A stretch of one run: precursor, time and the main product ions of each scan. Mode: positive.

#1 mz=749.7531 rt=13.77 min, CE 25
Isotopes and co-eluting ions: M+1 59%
vs [50-100%]:
102.1285
m [5-20%]:
264.2694
w [0-5%]:
630.6209

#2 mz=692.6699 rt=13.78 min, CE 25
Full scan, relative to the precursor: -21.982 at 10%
vs [50-100%]:
264.2696
s [20-50%]:
630.6216
m [5-20%]:
252.2697; 282.2803; 337.2750; 395.3535; 612.6115; 657.5848
w [0-5%]:
81.0710; 95.0865; 339.2902; 393.3375; 600.6099

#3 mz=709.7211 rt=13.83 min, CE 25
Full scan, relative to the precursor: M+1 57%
vs [50-100%]:
88.1130
m [5-20%]:
264.2696
w [0-5%]:
604.6054

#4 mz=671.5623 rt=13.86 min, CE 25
vs [50-100%]:
167.8967

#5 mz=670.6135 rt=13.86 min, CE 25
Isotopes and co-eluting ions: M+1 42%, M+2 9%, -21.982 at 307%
vs [50-100%]:
670.6140
w [0-5%]:
167.6462

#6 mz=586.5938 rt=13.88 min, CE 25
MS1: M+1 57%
vs [50-100%]:
264.2694
m [5-20%]:
586.5948

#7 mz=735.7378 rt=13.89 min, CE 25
vs [50-100%]:
88.1130
s [20-50%]:
184.0741
m [5-20%]:
264.2705; 412.2845; 419.2832; 492.3131
w [0-5%]:
84.0209; 185.0778; 265.2733; 437.2983; 443.3745; 451.2804; 697.0609; 717.5028

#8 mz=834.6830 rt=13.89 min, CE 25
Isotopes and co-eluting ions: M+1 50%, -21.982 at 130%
vs [50-100%]:
834.6814
w [0-5%]:
184.0739

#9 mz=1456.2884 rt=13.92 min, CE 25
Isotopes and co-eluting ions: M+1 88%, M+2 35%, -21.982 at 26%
vs [50-100%]:
834.6819
w [0-5%]:
92.7397

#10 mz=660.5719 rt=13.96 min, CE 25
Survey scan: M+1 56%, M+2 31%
vs [50-100%]:
660.5671
m [5-20%]:
81.0709; 339.2914
w [0-5%]:
77.9309; 86.9633; 89.0611; 109.1023; 236.2003

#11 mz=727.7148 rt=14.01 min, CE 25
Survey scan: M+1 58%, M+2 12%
vs [50-100%]:
102.1286
m [5-20%]:
88.1129

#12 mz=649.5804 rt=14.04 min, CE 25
vs [50-100%]:
262.2540; 263.2573; 649.5786
s [20-50%]:
631.6255
m [5-20%]:
250.2539; 251.2574; 264.2693; 265.2729; 280.2649; 281.2682; 613.6155
w [0-5%]:
369.3944; 601.6141

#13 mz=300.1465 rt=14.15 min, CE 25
vs [50-100%]:
300.1454
w [0-5%]:
75.0341; 75.0386; 89.0603; 95.0861; 97.1020; 106.0657; 109.1027; 123.1186; 133.0863; 135.8490; 246.2311; 264.2424; 283.1773

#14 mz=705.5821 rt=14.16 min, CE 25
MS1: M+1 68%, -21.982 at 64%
vs [50-100%]:
705.5825
w [0-5%]:
78.3957; 176.3871; 184.0739

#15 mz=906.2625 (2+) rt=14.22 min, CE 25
vs [50-100%]:
299.0626; 355.0710; 359.0292; 429.0900
s [20-50%]:
225.0438; 239.0960; 293.2119; 820.6324
m [5-20%]:
95.0864; 167.0563; 576.5096; 578.5209; 606.4666; 632.4930

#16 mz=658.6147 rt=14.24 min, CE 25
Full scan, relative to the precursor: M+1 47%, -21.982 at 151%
vs [50-100%]:
658.6137
w [0-5%]:
658.3488; 658.8213; 658.8748

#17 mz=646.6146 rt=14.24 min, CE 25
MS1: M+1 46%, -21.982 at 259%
vs [50-100%]:
646.6136
w [0-5%]:
264.2695

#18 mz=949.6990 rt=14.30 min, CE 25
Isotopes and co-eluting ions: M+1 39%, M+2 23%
vs [50-100%]:
461.3626; 547.3612; 631.4560; 661.4690
s [20-50%]:
88.1126; 181.0479; 253.0692; 265.1420; 449.2935; 489.3574; 505.3546; 561.3787; 603.4500; 677.4618

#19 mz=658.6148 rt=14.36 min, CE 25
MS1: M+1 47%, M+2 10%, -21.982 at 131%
vs [50-100%]:
658.6136
w [0-5%]:
658.3527; 658.4048; 658.8206; 658.8767

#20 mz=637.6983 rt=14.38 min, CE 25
vs [50-100%]:
264.2697; 265.2729
s [20-50%]:
619.6246
m [5-20%]:
102.1286; 250.2541; 251.2571; 252.2697; 253.2730; 282.2802; 283.2838; 601.6145
w [0-5%]:
589.6144

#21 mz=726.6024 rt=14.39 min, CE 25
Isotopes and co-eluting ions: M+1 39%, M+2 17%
vs [50-100%]:
658.6138
m [5-20%]:
88.1131
w [0-5%]:
89.1163; 726.5916

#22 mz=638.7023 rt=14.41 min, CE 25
vs [50-100%]:
264.2696; 265.2729
s [20-50%]:
266.2763; 620.6283
m [5-20%]:
102.1285; 250.2542; 251.2571; 252.2667; 253.2727; 282.2804; 283.2834; 602.6174
w [0-5%]:
284.2861; 339.2906

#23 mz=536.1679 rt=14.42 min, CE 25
vs [50-100%]:
299.0624
s [20-50%]:
167.0559; 415.0386
m [5-20%]:
134.1396; 149.0457; 223.0653; 239.0963; 281.0524; 284.2965; 344.9774; 359.0303; 366.8092; 503.1121
w [0-5%]:
225.0436

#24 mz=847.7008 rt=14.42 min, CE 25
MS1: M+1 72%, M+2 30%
vs [50-100%]:
184.0741
m [5-20%]:
185.0775; 847.7021
w [0-5%]:
86.0974; 125.0003; 239.0958

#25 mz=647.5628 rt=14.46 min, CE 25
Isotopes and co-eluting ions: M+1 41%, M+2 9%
vs [50-100%]:
647.5597
w [0-5%]:
161.8824; 161.8986; 264.2683; 265.2728; 347.1827; 441.2925

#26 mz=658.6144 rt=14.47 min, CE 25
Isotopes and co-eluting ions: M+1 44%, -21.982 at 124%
vs [50-100%]:
658.6134
w [0-5%]:
164.6455

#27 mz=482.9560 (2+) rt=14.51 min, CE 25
vs [50-100%]:
825.7674
s [20-50%]:
140.1440; 482.9561
m [5-20%]:
89.0605; 133.0861; 283.1762
w [0-5%]:
91.7493; 177.1129; 301.5381; 413.3890; 426.3909

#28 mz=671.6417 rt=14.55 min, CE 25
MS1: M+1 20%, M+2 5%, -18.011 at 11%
vs [50-100%]:
340.2922; 371.3430; 636.5924
s [20-50%]:
110.9265; 231.1856; 270.9142; 342.2982; 370.3430

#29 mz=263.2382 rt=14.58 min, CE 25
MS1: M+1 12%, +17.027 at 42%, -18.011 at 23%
vs [50-100%]:
245.2274; 263.2373
s [20-50%]:
81.0708; 95.0866
m [5-20%]:
109.1020; 119.0862; 121.1021; 123.1173; 133.1017; 135.1177; 147.1172; 149.1332; 161.1332; 163.1482

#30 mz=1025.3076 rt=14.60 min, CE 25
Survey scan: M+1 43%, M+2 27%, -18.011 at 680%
vs [50-100%]:
102.1287; 254.9266; 618.5536; 651.2892; 874.6143; 956.5878

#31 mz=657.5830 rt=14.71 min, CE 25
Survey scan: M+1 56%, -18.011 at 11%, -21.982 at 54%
vs [50-100%]:
657.5781
w [0-5%]:
164.3871; 301.5499; 639.6100

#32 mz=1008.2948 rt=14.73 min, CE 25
vs [50-100%]:
88.1132
m [5-20%]:
344.2445; 674.2418

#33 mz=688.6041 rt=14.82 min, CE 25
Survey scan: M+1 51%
vs [50-100%]:
688.6004
m [5-20%]:
89.0607; 102.1283
w [0-5%]:
133.0869; 241.0975; 339.1817; 361.0290; 620.9395

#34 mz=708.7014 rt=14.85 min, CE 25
vs [50-100%]:
495.2673; 551.3274; 607.3906; 663.4539
m [5-20%]:
86.0373; 89.0862; 369.3536; 388.6898; 470.7178; 568.1054; 632.6437

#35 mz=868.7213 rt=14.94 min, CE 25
vs [50-100%]:
868.7123
m [5-20%]:
612.4695
w [0-5%]:
81.0706; 95.0861; 121.1022; 122.8303; 197.0817; 291.1941; 293.2068; 319.2257; 611.4604; 614.4820

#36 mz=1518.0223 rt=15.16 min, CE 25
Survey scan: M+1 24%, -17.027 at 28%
vs [50-100%]:
599.5061; 600.5093; 648.5095
s [20-50%]:
81.0708; 95.0864; 601.5126; 647.5065; 649.5125
m [5-20%]:
79.0552; 91.0552; 93.0708; 109.1021; 123.1175; 263.2378

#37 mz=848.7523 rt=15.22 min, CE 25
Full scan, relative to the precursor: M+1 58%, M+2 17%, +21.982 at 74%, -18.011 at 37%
vs [50-100%]:
264.2696
s [20-50%]:
502.5004
m [5-20%]:
280.2647; 830.7420
w [0-5%]:
575.5055

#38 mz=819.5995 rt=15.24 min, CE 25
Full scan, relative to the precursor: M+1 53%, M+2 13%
vs [50-100%]:
661.4683
s [20-50%]:
265.1416; 461.3620; 489.3564; 505.3547; 561.3783; 617.4422; 677.4628; 773.5935
m [5-20%]:
181.0478; 195.1000; 253.0695; 449.2974; 589.4452

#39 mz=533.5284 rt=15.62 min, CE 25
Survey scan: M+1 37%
vs [50-100%]:
533.5284
w [0-5%]:
133.3758

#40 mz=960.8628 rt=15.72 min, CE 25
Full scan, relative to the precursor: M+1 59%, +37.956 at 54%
vs [50-100%]:
88.1130

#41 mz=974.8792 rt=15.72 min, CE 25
vs [50-100%]:
102.1286
m [5-20%]:
646.4911; 670.4911; 694.4914
w [0-5%]:
81.0709; 85.1021; 351.2315; 645.4876; 669.4882; 693.4886

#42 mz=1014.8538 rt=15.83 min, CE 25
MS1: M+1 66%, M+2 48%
vs [50-100%]:
88.1130

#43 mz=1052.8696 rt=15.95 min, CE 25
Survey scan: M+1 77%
vs [50-100%]:
102.1286
w [0-5%]:
85.1023

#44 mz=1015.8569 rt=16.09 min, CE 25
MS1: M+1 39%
vs [50-100%]:
88.1130
m [5-20%]:
89.1162

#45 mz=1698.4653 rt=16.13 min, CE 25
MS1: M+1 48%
vs [50-100%]:
573.4898; 599.5060
s [20-50%]:
547.4740
m [5-20%]:
81.0708; 95.0864; 109.1020; 263.2380; 549.4897; 571.4741; 574.4933; 575.5052; 600.5086
w [0-5%]:
121.1020; 123.1176

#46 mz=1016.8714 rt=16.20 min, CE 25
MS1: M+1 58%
vs [50-100%]:
88.1130

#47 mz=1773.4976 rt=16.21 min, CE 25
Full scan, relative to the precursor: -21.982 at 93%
vs [50-100%]:
575.5057
m [5-20%]:
81.0708; 95.0865; 109.1021; 121.1020; 123.1174; 549.4905; 573.4896; 597.4905; 599.5059; 601.5203; 621.4930; 623.5061; 647.5065

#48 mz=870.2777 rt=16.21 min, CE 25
vs [50-100%]:
197.1930; 243.8927; 255.2235; 485.1461; 524.4791; 560.0450

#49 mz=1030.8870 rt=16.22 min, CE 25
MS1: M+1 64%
vs [50-100%]:
102.1286

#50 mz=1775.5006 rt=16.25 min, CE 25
vs [50-100%]:
575.5054
s [20-50%]:
576.5089
m [5-20%]:
81.0708; 95.0864; 109.1021; 313.2749; 573.4894; 597.4904; 598.4946; 599.5055; 623.5061; 624.5095; 647.5062; 648.5096

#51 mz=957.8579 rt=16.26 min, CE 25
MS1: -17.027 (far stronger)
vs [50-100%]:
102.1286
s [20-50%]:
103.1320
m [5-20%]:
184.0745; 262.2542
w [0-5%]:
263.2578; 264.2700; 610.5954; 611.5992; 799.6456

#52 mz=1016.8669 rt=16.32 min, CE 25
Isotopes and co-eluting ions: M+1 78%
vs [50-100%]:
88.1130

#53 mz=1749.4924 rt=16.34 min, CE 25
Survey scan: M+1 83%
vs [50-100%]:
549.4893; 575.5049
s [20-50%]:
81.0707; 95.0864; 577.5198; 597.4901; 599.5057; 601.5254; 623.5053; 625.5208
m [5-20%]:
203.1802; 269.2263; 313.2775; 573.4866

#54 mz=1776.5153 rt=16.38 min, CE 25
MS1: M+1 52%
vs [50-100%]:
575.5052
m [5-20%]:
81.0708; 95.0864; 109.1020; 119.0863; 133.1019; 203.1803; 269.2274; 287.2379; 313.2754; 337.2747; 576.5093; 599.5060; 623.5062

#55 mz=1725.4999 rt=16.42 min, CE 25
vs [50-100%]:
575.5054
s [20-50%]:
547.4742
m [5-20%]:
81.0708; 95.0864; 203.1803; 287.2378; 313.2757; 337.2748; 549.4897; 576.5087; 577.5214; 599.5068; 601.5218; 623.5063

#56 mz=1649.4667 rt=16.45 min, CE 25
vs [50-100%]:
547.4742; 549.4899; 575.5054
s [20-50%]:
573.4901
m [5-20%]:
81.0708; 95.0864; 237.2224; 521.4587; 523.4736; 548.4774; 550.4933; 574.4934; 576.5092; 601.5217

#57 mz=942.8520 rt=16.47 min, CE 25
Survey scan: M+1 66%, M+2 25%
vs [50-100%]:
88.1130

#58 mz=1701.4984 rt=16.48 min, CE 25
vs [50-100%]:
573.4896; 575.5048
s [20-50%]:
549.4897; 599.5059; 601.5209
m [5-20%]:
81.0708; 95.0864; 109.1019; 263.2378; 547.4739; 574.4935; 576.5085; 602.5249
w [0-5%]:
123.1175

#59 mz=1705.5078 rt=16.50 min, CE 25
vs [50-100%]:
575.5031; 576.5084; 577.5121
s [20-50%]:
550.4928; 573.4900; 574.4933; 600.5093; 601.5168; 602.5237
m [5-20%]:
81.0708; 95.0864; 549.4884; 578.5172; 599.5066

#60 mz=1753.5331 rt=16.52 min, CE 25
vs [50-100%]:
575.5053; 599.5058; 601.5210
m [5-20%]:
81.0708; 95.0864; 109.1020; 123.1176; 263.2379; 573.4901; 576.5085; 600.5095; 602.5253; 603.5369; 881.7621

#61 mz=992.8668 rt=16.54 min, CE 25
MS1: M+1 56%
vs [50-100%]:
88.1129

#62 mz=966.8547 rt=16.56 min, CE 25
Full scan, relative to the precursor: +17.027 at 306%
vs [50-100%]:
88.1130

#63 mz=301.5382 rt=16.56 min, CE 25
vs [50-100%]:
85.7857; 87.6416; 222.7285; 234.1029; 276.1778

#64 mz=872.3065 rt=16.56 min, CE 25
vs [50-100%]:
110.9173; 573.4926; 575.4991
s [20-50%]:
83.0405; 368.0276

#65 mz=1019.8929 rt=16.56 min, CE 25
vs [50-100%]:
88.1129
m [5-20%]:
89.1161

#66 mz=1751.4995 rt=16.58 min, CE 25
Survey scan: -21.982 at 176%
vs [50-100%]:
551.5056; 577.5211; 623.5054
s [20-50%]:
95.0863; 313.2744; 573.4893; 575.5071; 599.5068
m [5-20%]:
81.0709; 109.1021; 239.2377; 301.5521; 311.2384; 649.5222

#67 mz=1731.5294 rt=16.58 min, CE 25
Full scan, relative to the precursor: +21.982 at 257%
vs [50-100%]:
574.4927; 575.5015; 576.5083; 577.5186; 578.5237; 579.5281; 599.5065; 600.5093; 601.5140
s [20-50%]:
81.0708; 95.0863; 573.4900; 602.5209
m [5-20%]:
261.2217

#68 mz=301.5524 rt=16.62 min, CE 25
vs [50-100%]:
87.0450; 109.1025; 110.9173; 248.9896

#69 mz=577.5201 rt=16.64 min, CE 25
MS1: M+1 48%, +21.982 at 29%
vs [50-100%]:
577.5203
m [5-20%]:
81.0708; 83.0865; 85.1021; 95.0864; 97.1020; 109.1020; 121.1019; 123.1175; 135.1174; 239.2378; 265.2532
w [0-5%]:
111.1176; 149.1331

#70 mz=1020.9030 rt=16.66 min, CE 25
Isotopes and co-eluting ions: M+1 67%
vs [50-100%]:
88.1130
w [0-5%]:
102.1286

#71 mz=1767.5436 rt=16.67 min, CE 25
vs [50-100%]:
575.5056; 577.5213; 587.5057; 601.5215; 625.5217
s [20-50%]:
81.0708; 95.0864; 339.2907; 561.4902; 563.5056; 589.5214; 603.5369; 651.5377
m [5-20%]:
109.1020

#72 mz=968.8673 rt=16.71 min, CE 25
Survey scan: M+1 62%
vs [50-100%]:
88.1130

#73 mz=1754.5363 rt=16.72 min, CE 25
vs [50-100%]:
551.5053; 577.5212
s [20-50%]:
203.1802; 269.2273; 287.2379; 313.2747; 599.5061; 625.5220
m [5-20%]:
81.0708; 95.0864; 239.2377; 339.2907; 575.5049; 578.5252

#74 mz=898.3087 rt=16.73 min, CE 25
vs [50-100%]:
226.7719
s [20-50%]:
106.9697; 234.9737; 359.9751

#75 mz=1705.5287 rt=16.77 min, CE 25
vs [50-100%]:
575.5052
s [20-50%]:
549.4898; 577.5210; 601.5214; 603.5370
m [5-20%]:
81.0708; 95.0864; 265.2535; 576.5093
w [0-5%]:
83.0865; 97.1021; 109.1020; 121.1019; 135.1175

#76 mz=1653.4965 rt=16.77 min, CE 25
vs [50-100%]:
549.4899; 575.5055; 577.5212
m [5-20%]:
81.0708; 95.0864; 109.1020; 523.4741; 550.4935; 551.5055; 576.5087; 578.5248; 603.5369
w [0-5%]:
239.2379; 265.2535

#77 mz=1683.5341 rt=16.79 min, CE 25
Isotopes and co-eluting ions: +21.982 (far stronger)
vs [50-100%]:
550.4931; 575.5054; 576.5090; 577.5153; 578.5231
s [20-50%]:
549.4899; 551.4995; 552.5069; 579.5274
m [5-20%]:
81.0708; 95.0864; 553.5117; 602.5253; 603.5307

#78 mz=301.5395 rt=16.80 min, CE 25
vs [50-100%]:
169.1421; 236.8244

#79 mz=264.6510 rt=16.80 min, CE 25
vs [50-100%]:
81.0709; 246.2305
s [20-50%]:
125.0093

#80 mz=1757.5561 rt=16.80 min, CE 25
vs [50-100%]:
601.5208
s [20-50%]:
575.5051; 577.5207; 603.5360
m [5-20%]:
81.0708; 95.0864; 109.1019; 263.2378; 265.2534; 602.5244
w [0-5%]:
83.0864; 121.1019; 135.1174; 339.2903

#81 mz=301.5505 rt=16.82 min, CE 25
vs [50-100%]:
81.0208; 141.8970; 214.8978

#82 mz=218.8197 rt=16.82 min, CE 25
vs [50-100%]:
79.8918; 97.0524; 98.0690; 112.9988; 116.9833; 118.9521; 120.9558; 121.1615; 152.0934; 162.0294; 168.9133; 173.8513; 190.9098; 198.8196

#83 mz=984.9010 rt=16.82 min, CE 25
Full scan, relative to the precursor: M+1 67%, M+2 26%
vs [50-100%]:
102.1285

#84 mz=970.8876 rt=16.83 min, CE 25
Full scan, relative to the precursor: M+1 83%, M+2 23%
vs [50-100%]:
88.1130

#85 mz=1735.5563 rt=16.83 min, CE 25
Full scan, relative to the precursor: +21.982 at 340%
vs [50-100%]:
575.5055; 576.5089; 577.5161; 578.5230; 601.5211; 602.5245; 603.5286
s [20-50%]:
95.0864; 579.5272; 604.5353
m [5-20%]:
81.0708; 83.0864; 109.1020; 263.2379

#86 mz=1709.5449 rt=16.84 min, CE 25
vs [50-100%]:
575.5053; 576.5087; 577.5150; 578.5225
s [20-50%]:
579.5275; 601.5211; 602.5248; 603.5291
m [5-20%]:
81.0708; 95.0864; 551.5029; 552.5082; 553.5119; 604.5356

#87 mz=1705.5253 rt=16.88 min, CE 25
vs [50-100%]:
575.5054; 577.5212; 601.5216
s [20-50%]:
551.5055
m [5-20%]:
81.0708; 95.0865; 239.2375; 263.2383; 313.2749; 549.4902; 603.5383
w [0-5%]:
83.0863; 109.1019; 339.2900

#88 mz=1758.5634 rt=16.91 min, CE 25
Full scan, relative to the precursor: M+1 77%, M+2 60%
vs [50-100%]:
575.5057; 577.5211; 601.5214
s [20-50%]:
603.5375; 627.5373
m [5-20%]:
81.0708; 95.0863; 109.1019; 121.1019; 313.2747; 339.2909; 578.5242; 602.5256; 605.5535

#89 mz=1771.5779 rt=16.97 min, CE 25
vs [50-100%]:
577.5211; 589.5212
s [20-50%]:
591.5367; 601.5214; 603.5370; 627.5372
m [5-20%]:
81.0708; 95.0864; 271.2429; 313.2751; 339.2906; 575.5057; 578.5245; 615.5372

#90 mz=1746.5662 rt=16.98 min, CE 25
vs [50-100%]:
577.5210
s [20-50%]:
563.5052; 575.5054; 589.5212; 601.5213
m [5-20%]:
81.0707; 95.0864; 289.2537; 313.2747; 339.2907; 578.5240; 591.5367; 603.5367; 627.5371

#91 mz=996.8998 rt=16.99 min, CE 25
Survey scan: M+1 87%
vs [50-100%]:
88.1130

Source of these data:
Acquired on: Thermo Q Exactive Plus Orbitrap
Study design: Hepatic lipidomics in mice tests how overexpressed LBP (LBP knock-in) changes liver lipid composition on normal or 16-week high-fat diet. A second set compares wild-type mice after 24 h fasting with and without 3 h N-acetylcysteine treatment.
Method: positive mode, reversed phase C18
Run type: pooled QC
Run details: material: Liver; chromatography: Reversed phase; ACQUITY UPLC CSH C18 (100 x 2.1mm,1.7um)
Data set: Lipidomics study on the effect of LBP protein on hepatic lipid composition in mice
